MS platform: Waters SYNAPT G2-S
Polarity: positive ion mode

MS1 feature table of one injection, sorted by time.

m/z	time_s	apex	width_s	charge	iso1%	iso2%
262.164	306	1.7e3	7	1	16	-
145.049	306	1.4e3	9	-	-	-
674.868	306	1.3e3	8	-	-	-
205.998	306	1.1e3	12	-	-	-
513.896	306	5.1e2	9	-	-	-
380.997	306	4.8e2	7	-	-	-
108.011	307	2.1e3	16	-	-	-
511.899	307	1.3e3	12	-	-	-
451.961	307	1.0e3	12	-	-	-
489.915	307	6.7e2	12	-	-	-
676.866	307	6.3e2	7	-	-	-
325.138	308	1.4e3	11	1	21	-
228.145	308	1.4e3	6	-	-	-
458.470	308	1.0e3	21	-	-	-
138.055	308	7.3e2	9	-	-	-
255.073	308	7.0e2	9	-	-	-
128.017	308	6.6e2	13	-	-	-
375.098	308	6.4e2	10	-	-	-
459.473	308	6.0e2	15	-	-	-
245.149	308	5.8e2	13	-	-	-
288.991	308	5.6e2	12	-	-	-
123.044	308	5.4e2	7	-	-	-
157.097	308	5.2e2	10	-	-	-
340.101	308	5.1e2	12	-	-	-
271.139	308	4.9e2	9	-	-	-
293.063	308	4.9e2	17	-	-	-
241.154	310	2.5e3	11	1	15	-
213.098	310	1.6e3	7	-	-	-
539.019	310	1.1e3	10	1	17	-
104.070	310	9.6e2	8	-	-	-
188.127	310	8.1e2	10	-	-	-
206.044	310	5.0e2	16	-	-	-
441.124	310	4.8e2	6	-	-	-
414.005	311	1.5e3	11	1	14	27
163.977	311	9.0e2	9	-	-	-
451.958	311	8.6e2	12	-	-	-
337.089	311	6.3e2	18	-	-	-
181.133	311	6.3e2	6	-	-	-
416.040	311	5.7e2	4	-	-	-
652.881	311	5.1e2	11	-	-	-
